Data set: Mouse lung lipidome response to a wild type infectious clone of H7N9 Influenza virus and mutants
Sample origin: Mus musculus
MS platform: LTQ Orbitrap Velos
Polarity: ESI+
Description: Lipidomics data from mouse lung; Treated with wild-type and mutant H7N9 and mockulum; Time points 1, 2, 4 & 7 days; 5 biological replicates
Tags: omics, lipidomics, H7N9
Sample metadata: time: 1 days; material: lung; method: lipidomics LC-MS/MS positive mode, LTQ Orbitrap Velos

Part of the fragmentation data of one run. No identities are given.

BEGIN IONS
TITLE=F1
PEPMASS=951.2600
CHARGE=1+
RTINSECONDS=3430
891.7062 100
933.8787 91
932.8737 82
851.7085 54
668.5309 36
893.6038 35
830.6333 34
830.0320 30
473.8229 29
907.8469 29
694.7739 27
613.7108 26
845.8925 26
462.4020 26
END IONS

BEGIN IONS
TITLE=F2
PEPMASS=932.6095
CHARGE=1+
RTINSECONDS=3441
914.9443 100
627.6930 59
872.8258 50
887.8656 37
770.8524 36
900.7476 32
847.6603 26
812.1632 24
734.6138 20
898.0944 20
846.8022 18
415.5115 17
814.8346 17
904.9097 17
END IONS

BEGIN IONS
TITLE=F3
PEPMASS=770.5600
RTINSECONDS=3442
629.6475 100
711.6047 18
726.6036 17
184.0428 15
710.6256 14
727.6083 10
628.6949 10
630.5631 2
627.7062 2
587.6259 2
END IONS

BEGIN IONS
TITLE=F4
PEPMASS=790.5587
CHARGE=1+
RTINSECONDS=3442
184.0724 100
649.5128 18
185.0761 10
164.0076 9
385.2726 7
186.0768 6
120.9657 6
262.2522 5
167.9788 4
605.5489 4
506.2587 4
627.5279 3
747.4872 3
441.2352 3
END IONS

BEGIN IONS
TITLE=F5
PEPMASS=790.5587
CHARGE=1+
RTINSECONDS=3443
605.6016 100
406.3397 19
747.6025 16
649.5984 15
184.0118 10
385.2864 7
772.6898 5
606.3041 4
506.2943 3
746.6771 2
731.5941 2
END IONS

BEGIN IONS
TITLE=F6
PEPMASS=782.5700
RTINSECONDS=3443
599.5549 100
184.0723 97
598.5505 60
146.9811 58
723.5505 23
577.5152 14
722.5414 12
559.5616 5
124.9992 3
558.5587 2
END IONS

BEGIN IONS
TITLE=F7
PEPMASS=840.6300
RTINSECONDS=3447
655.6635 100
184.0381 69
185.0293 12
781.6577 8
780.7014 6
782.7010 6
656.7025 3
822.7845 3
185.9917 3
793.7301 2
END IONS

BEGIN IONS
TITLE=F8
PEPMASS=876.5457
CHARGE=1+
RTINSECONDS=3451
817.6394 100
816.6818 88
858.7019 84
578.3829 50
691.7180 42
813.9309 30
577.5362 27
795.9000 25
831.7920 21
693.3450 19
184.0913 19
818.7496 14
841.7179 13
603.7041 11
END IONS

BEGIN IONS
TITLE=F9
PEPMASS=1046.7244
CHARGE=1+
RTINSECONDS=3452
1028.7570 100
986.3130 41
1015.0214 23
923.8477 21
910.4558 19
987.2367 17
655.5477 17
947.9976 16
964.9434 15
903.9487 15
1002.7714 14
657.5359 13
1001.7666 13
326.3106 13
END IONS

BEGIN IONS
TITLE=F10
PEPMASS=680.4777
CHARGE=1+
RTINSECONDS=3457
662.4845 100
617.7460 35
635.6787 33
663.5411 24
624.5818 21
535.5516 18
557.5964 18
599.6636 12
539.4813 9
620.5869 7
606.5267 7
623.5476 5
622.7070 4
645.6323 4
END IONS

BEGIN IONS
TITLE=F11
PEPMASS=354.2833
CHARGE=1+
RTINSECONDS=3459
103.0393 100
175.0417 71
337.1991 34
336.3751 7
END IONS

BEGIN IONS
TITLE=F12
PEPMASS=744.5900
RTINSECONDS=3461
184.0305 100
603.6124 63
684.6066 17
685.5939 14
504.4036 8
604.2974 3
726.7428 3
480.3834 2
184.8683 2
END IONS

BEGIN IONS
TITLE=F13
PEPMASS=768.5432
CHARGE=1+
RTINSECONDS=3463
627.5940 100
709.6039 62
725.5836 32
708.6991 6
628.2156 4
184.0376 3
710.3372 3
645.6071 2
END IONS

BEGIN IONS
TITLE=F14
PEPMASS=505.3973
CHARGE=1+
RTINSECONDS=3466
487.4604 100
460.1660 43
488.3746 29
447.3262 25
445.3751 20
496.9839 16
486.5611 9
449.5505 8
375.3777 8
427.5096 7
455.4862 7
489.0803 7
446.2226 7
463.8774 6
END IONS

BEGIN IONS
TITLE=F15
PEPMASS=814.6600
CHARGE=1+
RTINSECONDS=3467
184.0175 100
629.6100 49
184.9913 28
796.7600 21
185.9781 10
771.5829 7
795.7372 5
673.5339 5
756.6877 4
628.8518 3
755.6252 3
754.6832 2
END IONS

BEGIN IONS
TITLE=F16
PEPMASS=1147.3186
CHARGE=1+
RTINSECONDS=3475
1113.3777 100
1112.7194 34
355.1642 25
429.1670 24
356.1519 17
430.1486 13
431.0781 10
341.1572 10
503.2737 10
357.1613 9
1097.2281 6
447.1882 5
281.0880 5
446.2117 5
END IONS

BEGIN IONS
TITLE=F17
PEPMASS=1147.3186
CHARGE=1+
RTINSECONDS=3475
1112.2800 100
429.0897 24
355.1481 23
430.0479 16
341.0894 10
504.1647 10
356.1093 8
503.1703 7
281.0767 6
1096.2037 4
1110.3478 4
342.0563 4
445.1937 4
372.1274 4
END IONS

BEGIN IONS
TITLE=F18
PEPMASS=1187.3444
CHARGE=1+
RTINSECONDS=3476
959.7606 100
1170.0035 88
833.7747 83
480.9582 60
1045.3667 55
904.5437 55
427.0839 54
1093.3706 54
891.8953 48
1147.7078 47
677.6865 46
767.8599 46
1041.3090 41
781.5420 41
END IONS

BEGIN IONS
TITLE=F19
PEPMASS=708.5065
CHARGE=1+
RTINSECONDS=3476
551.3252 100
495.2632 82
607.3876 49
184.0721 10
663.4492 9
439.1998 7
END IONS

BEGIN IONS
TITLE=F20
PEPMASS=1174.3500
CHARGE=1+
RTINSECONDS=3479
429.1668 100
355.0842 97
430.0752 75
341.0568 45
356.1121 40
503.2126 38
1112.5117 37
281.1200 32
371.1250 27
267.0359 23
445.0854 23
1111.8190 21
504.1729 19
372.2175 15
END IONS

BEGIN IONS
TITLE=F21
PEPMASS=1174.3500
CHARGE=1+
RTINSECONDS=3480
429.1586 100
355.0594 62
1111.1537 42
340.9849 32
503.1897 28
371.1381 23
445.1257 22
281.0280 17
267.0253 13
325.0357 7
519.2207 6
251.0376 6
577.2480 5
873.3103 4
END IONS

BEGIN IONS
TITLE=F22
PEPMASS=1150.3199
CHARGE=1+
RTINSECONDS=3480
1115.3375 100
1114.5490 27
429.1455 15
431.1251 12
356.1172 10
355.1975 10
430.1475 9
357.0841 6
342.0126 5
432.0861 5
343.0068 4
1099.4220 4
1113.1267 4
505.1858 4
END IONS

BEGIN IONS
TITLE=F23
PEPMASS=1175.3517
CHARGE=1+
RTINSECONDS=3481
430.0960 100
355.1824 92
429.1129 90
431.2509 83
341.0179 67
356.1343 63
1114.4259 55
342.1323 44
343.0137 43
506.0408 39
357.1055 33
446.1251 29
281.0868 28
432.1342 27
END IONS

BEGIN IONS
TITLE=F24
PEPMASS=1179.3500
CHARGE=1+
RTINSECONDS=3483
430.2166 100
431.0905 86
1116.3950 65
432.0958 59
356.1494 51
267.9799 36
355.1984 34
357.0443 34
372.2240 28
373.3587 27
358.0774 23
1115.6219 22
359.1133 21
281.0323 20
END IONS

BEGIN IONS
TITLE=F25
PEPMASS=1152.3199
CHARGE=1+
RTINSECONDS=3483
791.3146 100
895.4365 98
1137.2156 97
660.7146 95
101.8842 91
389.0880 85
1059.2576 79
END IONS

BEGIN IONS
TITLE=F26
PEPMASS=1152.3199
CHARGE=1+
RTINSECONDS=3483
1117.4174 100
1116.7052 39
357.1520 17
END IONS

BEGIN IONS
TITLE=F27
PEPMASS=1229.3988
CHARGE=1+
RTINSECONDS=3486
1194.0403 100
1213.2301 73
737.6312 56
975.9838 56
1186.2345 54
912.1670 51
1056.0684 49
1170.1565 45
735.7061 43
1172.9396 42
894.7910 42
1148.8811 38
906.4729 34
1187.0654 29
END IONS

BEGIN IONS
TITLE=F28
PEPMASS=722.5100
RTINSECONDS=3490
184.0242 100
598.6152 65
184.9955 38
186.0154 17
603.7009 5
663.5582 5
677.6189 5
704.4681 5
705.6514 4
423.3994 3
581.6611 3
659.7170 2
END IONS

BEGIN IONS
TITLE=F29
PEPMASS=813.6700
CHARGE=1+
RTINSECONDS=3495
183.9910 100
753.6027 25
185.0085 16
795.7362 12
794.7021 12
754.5881 10
752.6721 3
186.0031 3
629.5714 3
628.6561 3
END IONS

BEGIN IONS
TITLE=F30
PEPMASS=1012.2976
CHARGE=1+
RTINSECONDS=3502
963.3489 100
355.1932 76
429.1758 75
503.1078 64
281.2131 52
993.9883 52
956.6971 46
977.4824 44
371.2746 32
341.1360 30
994.7759 30
267.0449 23
895.8774 18
966.0192 18
END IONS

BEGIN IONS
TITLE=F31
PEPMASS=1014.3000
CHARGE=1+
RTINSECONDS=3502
979.4702 100
355.0950 97
965.3060 92
431.0402 79
505.2313 69
504.1840 50
503.2432 33
342.4185 30
371.0955 29
995.9681 27
447.2362 22
768.3671 22
577.7952 21
997.0725 20
END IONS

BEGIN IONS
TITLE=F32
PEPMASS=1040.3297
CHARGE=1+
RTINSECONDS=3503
429.1530 100
503.1068 77
355.0161 58
341.0894 37
281.0224 35
963.4127 31
1021.9015 22
445.1441 19
415.0958 19
977.2209 18
371.2009 14
519.2085 12
962.4159 9
980.2476 9
END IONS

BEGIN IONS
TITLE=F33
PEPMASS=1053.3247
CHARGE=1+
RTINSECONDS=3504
1035.0111 100
1036.0585 82
745.6973 80
993.9053 65
966.3892 58
1036.7268 50
771.5624 50
311.2502 48
811.7083 47
1009.2145 42
1017.8893 40
1028.2405 37
938.4834 36
663.5854 36
END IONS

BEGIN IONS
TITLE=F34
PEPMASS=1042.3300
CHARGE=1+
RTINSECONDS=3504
505.1857 100
429.0878 95
355.0727 94
431.0900 80
979.3943 76
281.0615 75
430.0095 63
503.2375 52
282.1696 44
342.9713 42
965.3851 34
504.2371 32
1024.0613 28
371.1920 27
END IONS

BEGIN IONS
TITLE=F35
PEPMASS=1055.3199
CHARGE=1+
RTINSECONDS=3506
433.3310 100
1037.9768 44
645.6481 24
341.0646 22
505.2841 18
281.0808 17
905.5551 15
503.1143 15
998.4390 13
753.6506 12
817.5662 12
443.2603 11
1018.9742 11
356.0858 11
END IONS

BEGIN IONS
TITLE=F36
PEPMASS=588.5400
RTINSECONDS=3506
570.6328 100
553.7122 61
262.2644 52
571.5468 43
315.3166 25
314.3120 25
313.3255 14
558.6477 9
286.3521 8
263.0121 7
280.3364 6
525.5567 6
528.5261 5
552.4995 4
END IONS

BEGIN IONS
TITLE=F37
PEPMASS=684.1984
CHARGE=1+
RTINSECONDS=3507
359.0273 100
341.0168 66
355.0689 54
221.0836 38
149.0444 34
225.0421 33
429.0876 29
285.0087 26
239.0941 19
299.0608 17
281.0503 13
400.9836 12
167.0548 8
418.9941 7
END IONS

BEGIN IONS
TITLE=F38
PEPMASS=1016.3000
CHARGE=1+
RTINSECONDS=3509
967.1885 100
998.5017 92
623.6074 33
981.6091 31
431.1415 30
956.1219 30
507.2734 28
833.6470 28
445.1381 24
813.5901 23
504.3223 23
341.1307 22
343.1071 19
845.6469 19
END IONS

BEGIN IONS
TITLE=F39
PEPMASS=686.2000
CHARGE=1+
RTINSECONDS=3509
361.0247 100
359.0274 88
343.0148 59
357.0664 53
355.0686 51
360.0276 50
221.0835 49
341.0164 48
149.0442 48
225.0421 43
431.0850 42
342.0173 31
356.0692 28
285.0084 23
END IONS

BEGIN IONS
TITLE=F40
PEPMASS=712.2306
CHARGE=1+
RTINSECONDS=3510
266.2833 100
294.3146 15
618.1297 5
284.7899 4
246.2089 4
221.0799 4
342.8789 4
632.0938 3
607.9391 3
224.7547 3
123.0785 3
167.8086 3
END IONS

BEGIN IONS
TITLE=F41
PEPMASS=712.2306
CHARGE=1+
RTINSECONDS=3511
266.2569 100
429.1556 61
666.4803 57
294.3306 50
667.5225 37
694.7844 29
693.7115 29
593.0482 24
587.6504 22
653.5743 20
613.6304 17
439.3283 17
669.5747 16
591.6653 15
END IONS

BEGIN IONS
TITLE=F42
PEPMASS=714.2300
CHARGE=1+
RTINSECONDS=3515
309.2578 100
283.3323 73
267.2722 72
696.8000 62
295.3287 23
695.8397 23
697.7592 22
431.1786 17
654.6385 16
573.6467 16
668.6696 16
378.2189 14
640.5978 14
615.5525 13
END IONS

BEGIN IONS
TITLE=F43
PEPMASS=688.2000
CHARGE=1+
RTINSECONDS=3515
361.0242 100
343.0139 59
357.0658 57
149.0441 41
362.0253 38
363.0225 37
360.0279 35
359.0314 31
221.0829 30
344.0152 29
223.0795 28
225.0420 26
227.0382 24
431.0847 23
END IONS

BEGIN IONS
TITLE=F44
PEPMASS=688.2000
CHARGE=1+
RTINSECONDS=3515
431.1341 100
433.1238 78
432.1157 57
430.1690 23
357.1090 19
343.0397 15
429.0831 13
358.0925 8
671.6815 7
342.0172 7
359.1365 6
344.1003 6
356.1679 6
345.1355 6
END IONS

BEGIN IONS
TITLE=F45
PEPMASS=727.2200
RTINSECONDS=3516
683.6324 100
602.5728 98
629.7150 67
684.6063 42
709.7043 32
364.3479 28
603.5280 28
667.6458 22
668.5154 20
682.6022 18
586.6683 16
414.4050 16
365.3237 16
607.7738 14
END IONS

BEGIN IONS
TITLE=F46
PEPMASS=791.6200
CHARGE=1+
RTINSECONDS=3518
184.0724 100
185.0761 30
186.0768 20
124.9992 3
187.0802 2
END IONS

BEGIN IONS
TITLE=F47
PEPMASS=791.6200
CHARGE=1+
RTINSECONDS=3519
184.0015 100
184.9993 34
186.0149 20
748.6750 13
650.5991 9
747.5732 6
649.6997 5
732.7009 4
507.4385 2
187.0690 2
END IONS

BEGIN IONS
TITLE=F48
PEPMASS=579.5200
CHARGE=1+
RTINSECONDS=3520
266.2383 100
265.2403 78
239.2096 45
240.2314 45
267.2424 37
248.2370 27
314.2664 21
322.2744 20
247.2460 20
321.2713 13
241.2480 12
313.2793 12
323.2682 11
315.2818 10
END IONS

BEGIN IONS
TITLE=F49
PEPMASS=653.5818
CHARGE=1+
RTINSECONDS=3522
576.5813 100
380.3038 94
356.2964 89
355.2639 79
379.2846 72
636.5720 30
635.5734 29
341.2831 27
548.5198 22
408.3801 20
313.3044 17
608.4647 16
263.2036 12
381.3481 9
END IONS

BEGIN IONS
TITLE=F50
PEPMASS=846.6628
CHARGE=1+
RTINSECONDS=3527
803.5808 100
705.6415 94
661.6413 85
828.7386 39
787.6738 28
184.0543 25
723.6030 18
564.2349 14
801.8270 13
783.8202 12
786.7153 12
605.6783 11
788.8876 10
829.7188 7
END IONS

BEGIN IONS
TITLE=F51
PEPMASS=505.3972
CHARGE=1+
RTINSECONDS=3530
487.4556 100
460.3741 33
447.4133 21
445.4155 19
469.5155 15
488.4795 15
455.5585 11
283.1527 11
417.3796 10
297.2705 9
442.4356 9
446.3558 9
347.3851 8
431.2609 8
END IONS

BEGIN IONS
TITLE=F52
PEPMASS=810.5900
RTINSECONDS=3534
751.6127 100
627.6168 20
750.8660 11
792.7538 9
184.0395 3
752.5416 3
669.6473 2
END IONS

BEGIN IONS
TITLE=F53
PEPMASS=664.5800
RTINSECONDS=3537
608.4703 100
647.6108 76
342.3241 35
343.3419 21
629.6321 21
341.3371 17
552.4050 17
607.5263 15
646.6202 13
288.2104 5
311.3077 5
362.2816 5
309.3113 4
287.2651 4
END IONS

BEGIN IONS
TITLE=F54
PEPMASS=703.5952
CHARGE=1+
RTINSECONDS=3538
184.0724 100
340.2915 20
339.2883 20
313.2720 3
365.2636 3
314.2751 3
364.2604 3
266.2823 2
END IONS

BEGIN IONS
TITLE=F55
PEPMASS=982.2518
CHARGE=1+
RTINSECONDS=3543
355.1542 100
356.0845 87
371.1708 79
341.0688 68
445.0909 65
964.9865 60
446.1719 51
281.0689 47
430.1541 44
372.1174 40
433.3172 31
810.7190 30
965.9874 25
267.0113 22
END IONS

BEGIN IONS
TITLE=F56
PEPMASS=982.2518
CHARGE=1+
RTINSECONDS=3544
355.1261 100
445.1674 82
371.1696 78
433.3406 77
429.1063 54
281.0184 51
341.1057 45
963.9303 32
503.2365 30
267.0845 27
519.2137 24
965.1021 19
836.7966 18
431.1610 16
END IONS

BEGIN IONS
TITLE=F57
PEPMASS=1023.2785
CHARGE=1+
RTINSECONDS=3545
963.9109 100
1005.8242 66
1005.1544 53
959.8600 31
978.9625 28
987.9349 28
860.7542 28
784.8364 27
960.9943 27
911.6700 25
681.4697 25
738.5350 24
785.6761 23
928.5560 20
END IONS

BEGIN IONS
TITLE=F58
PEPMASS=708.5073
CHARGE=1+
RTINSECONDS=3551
551.3256 100
495.2635 75
607.3880 55
184.0723 17
663.4496 11
439.2011 5
185.0759 3
END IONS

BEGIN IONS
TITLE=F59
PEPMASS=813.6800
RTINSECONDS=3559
183.9767 100
753.6066 38
628.6086 34
795.7429 14
184.8945 11
754.6088 10
629.6348 6
752.6620 5
794.7397 5
627.6558 4
207.9680 3
END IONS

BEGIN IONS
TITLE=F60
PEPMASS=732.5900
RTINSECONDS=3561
591.6049 100
183.9798 41
393.2791 19
365.2515 13
394.2873 13
392.2990 12
714.6295 12
364.2183 9
366.2289 7
368.3278 5
340.3627 4
592.2574 4
369.2900 4
341.3499 3
END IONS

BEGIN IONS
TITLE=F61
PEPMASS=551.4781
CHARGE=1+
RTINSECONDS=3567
267.1583 100
495.2722 11
267.7634 6
211.0809 3
END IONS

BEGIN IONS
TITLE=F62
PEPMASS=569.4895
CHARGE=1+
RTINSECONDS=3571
551.4865 100
267.2156 57
285.2980 54
513.4560 39
215.1662 38
524.4618 19
552.5675 15
509.3954 12
506.5253 7
183.1559 6
439.3446 6
495.4595 6
303.3792 6
243.2188 6
END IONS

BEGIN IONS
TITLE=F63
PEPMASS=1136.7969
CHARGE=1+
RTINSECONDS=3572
1119.0439 100
1118.4429 37
632.7517 34
974.7261 16
810.7080 14
1101.2581 13
824.6780 12
794.8113 9
1120.0128 9
956.4089 8
1078.5608 7
1012.8334 7
1076.5851 7
1049.0826 7
END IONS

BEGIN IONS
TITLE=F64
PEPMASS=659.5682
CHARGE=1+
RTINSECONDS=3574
641.5540 100
599.5822 31
336.1935 18
601.4817 15
561.4920 13
642.5671 11
529.4062 8
527.4178 8
315.2564 7
623.4562 7
321.3358 6
585.7396 5
327.3239 5
547.3257 5
END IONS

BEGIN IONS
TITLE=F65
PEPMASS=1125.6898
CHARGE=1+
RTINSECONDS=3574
843.3898 100
899.4525 62
787.3267 44
955.5168 16
731.2590 13
315.8483 4
830.2628 4
205.8848 4
512.8651 4
170.9686 4
604.8199 4
1108.0560 3
106.9732 3
387.3437 3
END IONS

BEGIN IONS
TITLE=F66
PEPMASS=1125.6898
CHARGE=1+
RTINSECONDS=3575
1011.6735 100
955.5525 79
1067.8871 40
899.5115 36
1108.0632 18
1107.1583 12
1080.1504 7
1066.2416 7
1064.7454 7
810.7576 6
1037.1365 6
477.2577 5
809.7480 5
1069.8335 4
END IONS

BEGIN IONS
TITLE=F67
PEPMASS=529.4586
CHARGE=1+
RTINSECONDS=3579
417.3199 100
487.4973 41
399.3256 38
259.1331 27
473.4481 25
219.1146 24
203.0335 16
167.0054 11
161.0263 9
511.4855 8
148.9418 8
231.1297 6
357.2852 6
217.1109 5
END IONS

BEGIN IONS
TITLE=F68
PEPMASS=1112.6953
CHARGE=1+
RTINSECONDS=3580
787.3265 100
731.2651 78
843.3896 63
675.2025 31
899.4514 11
619.1396 8
END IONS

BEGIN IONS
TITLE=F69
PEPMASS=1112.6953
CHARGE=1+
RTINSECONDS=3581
1011.6782 100
1067.7458 68
955.6138 44
899.5742 10
1012.4784 4
1068.7444 4
END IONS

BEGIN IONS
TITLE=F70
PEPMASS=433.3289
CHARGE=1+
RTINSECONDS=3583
275.0729 100
289.0548 95
141.0495 66
127.0789 56
320.8904 46
322.8822 35
85.1050 34
293.1010 28
415.3479 25
307.1319 25
99.1115 17
149.0239 16
344.9961 16
318.8496 8
END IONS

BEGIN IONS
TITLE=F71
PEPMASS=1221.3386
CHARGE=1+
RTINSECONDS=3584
1186.2952 100
355.2174 23
692.7759 11
415.3510 9
372.2706 8
267.0027 8
769.4286 7
763.6351 6
975.8954 5
429.1454 5
853.9536 4
356.0827 3
1160.2770 2
END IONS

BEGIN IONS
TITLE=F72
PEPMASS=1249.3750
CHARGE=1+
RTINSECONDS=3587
429.2216 100
341.0559 50
1187.5134 37
430.1165 34
355.1430 30
504.2506 26
357.1806 25
726.2497 24
1186.6613 23
446.2654 22
1092.3127 21
724.9872 19
281.2556 19
1066.7460 18
END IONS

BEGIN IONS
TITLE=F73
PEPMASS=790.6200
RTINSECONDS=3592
605.5857 100
184.0251 65
184.9760 16
649.5972 9
747.5955 5
185.9963 5
606.5795 3
772.9567 2
748.6002 2
END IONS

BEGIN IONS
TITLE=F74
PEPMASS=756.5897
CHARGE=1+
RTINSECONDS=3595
697.5590 100
390.3166 61
392.3199 46
420.3347 40
738.6719 27
364.2914 19
367.3555 17
365.3398 14
573.5515 14
393.3173 10
615.6458 10
337.3006 8
698.2218 5
696.7952 5
END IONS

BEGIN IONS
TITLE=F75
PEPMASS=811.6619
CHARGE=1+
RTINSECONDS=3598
752.6187 100
751.6398 88
184.0347 72
628.6279 19
793.8065 16
627.6449 16
184.8353 3
753.6855 3
END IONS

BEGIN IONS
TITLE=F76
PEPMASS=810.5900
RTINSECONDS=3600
751.5936 100
627.6125 19
750.8778 13
184.0114 5
752.3777 5
669.7006 2
END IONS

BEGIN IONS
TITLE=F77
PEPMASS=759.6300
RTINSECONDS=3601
183.9490 100
618.6221 28
741.7076 19
661.6622 7
184.9141 4
700.5874 4
759.6350 3
617.6561 3
699.5491 3
391.2603 2
393.3725 2
END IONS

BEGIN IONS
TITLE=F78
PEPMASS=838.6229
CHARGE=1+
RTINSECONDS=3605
653.6224 100
778.6401 96
779.6372 44
183.9964 38
654.6148 13
791.6036 9
777.5840 8
756.6038 7
652.6556 6
655.6701 4
761.6110 4
780.6395 4
820.7312 4
651.5803 3
END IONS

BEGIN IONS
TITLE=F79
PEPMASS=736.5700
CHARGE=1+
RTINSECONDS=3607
184.0725 100
185.0761 25
186.0768 11
612.5660 4
124.9993 3
END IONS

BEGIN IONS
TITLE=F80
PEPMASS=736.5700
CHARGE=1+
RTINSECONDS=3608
184.0185 100
612.6487 40
185.0130 28
185.9991 14
718.6393 4
701.6680 4
551.6404 3
691.6095 3
638.6787 2
673.6532 2
498.5097 2
END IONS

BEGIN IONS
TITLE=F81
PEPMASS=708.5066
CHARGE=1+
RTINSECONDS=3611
551.3256 100
607.3884 68
495.2635 58
663.4497 17
184.0723 17
439.2013 4
185.0758 4
186.0768 3
END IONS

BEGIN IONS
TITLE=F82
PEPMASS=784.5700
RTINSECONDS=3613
146.9812 100
184.0724 76
579.5317 40
601.5131 33
725.5000 5
441.2357 5
95.0853 5
207.9970 4
109.1009 3
124.9995 3
123.1164 3
185.0759 3
239.2358 3
600.5599 3
END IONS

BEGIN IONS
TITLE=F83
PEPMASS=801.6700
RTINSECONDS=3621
660.6460 100
184.0206 86
783.7081 18
184.9865 13
758.5729 8
659.6824 6
742.6107 6
782.7592 6
741.6998 6
186.0227 4
757.5438 4
759.7008 3
677.5471 3
661.6656 3
END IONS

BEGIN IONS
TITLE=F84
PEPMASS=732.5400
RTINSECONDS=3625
591.6324 100
183.9883 83
393.2711 13
365.2439 10
714.6611 9
394.2627 8
392.2465 8
364.1957 6
366.2525 4
340.2687 4
368.3240 3
369.4116 3
715.6702 2
676.3561 2
END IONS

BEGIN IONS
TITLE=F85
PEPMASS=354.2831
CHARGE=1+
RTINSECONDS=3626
103.0695 100
175.0535 71
337.2284 31
336.3392 8
END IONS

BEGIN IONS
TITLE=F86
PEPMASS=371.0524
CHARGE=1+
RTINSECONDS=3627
329.0204 100
355.0849 35
259.1786 27
353.1765 25
195.0137 21
129.0772 12
295.0380 10
241.1355 9
146.9753 8
325.2453 6
311.2355 5
269.0809 5
313.0950 3
329.8760 3
END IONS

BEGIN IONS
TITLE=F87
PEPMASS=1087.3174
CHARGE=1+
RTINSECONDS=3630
1039.3386 100
355.0683 52
1053.2147 45
281.0797 25
429.1174 22
431.1652 19
505.0749 19
356.1261 15
503.2810 13
445.2274 13
430.1447 10
1038.5826 10
783.7668 9
504.1122 8
END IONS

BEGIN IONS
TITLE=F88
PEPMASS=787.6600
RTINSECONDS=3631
184.0322 100
731.3817 34
769.8250 18
732.3035 10
185.0680 3
728.6720 3
727.6494 2
END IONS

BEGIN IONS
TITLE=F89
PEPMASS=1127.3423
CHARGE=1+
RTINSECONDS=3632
1084.0835 100
498.4896 95
836.1071 76
1110.2174 76
1068.9985 75
1090.1368 64
1069.9771 58
1111.1927 56
836.9172 53
1066.3245 44
1054.1304 44
421.2775 40
981.3464 37
534.5270 36
END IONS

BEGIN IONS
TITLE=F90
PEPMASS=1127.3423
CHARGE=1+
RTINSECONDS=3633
1110.1359 100
1109.2190 95
1067.1370 66
1068.0292 65
835.8845 60
852.8579 57
996.1418 51
1098.1151 49
1009.1460 47
890.8645 46
697.8204 46
1091.3741 44
762.8087 41
920.6217 36
END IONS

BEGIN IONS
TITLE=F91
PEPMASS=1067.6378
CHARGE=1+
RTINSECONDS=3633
899.4526 100
955.5146 93
843.3902 90
787.3262 19
1011.5763 15
END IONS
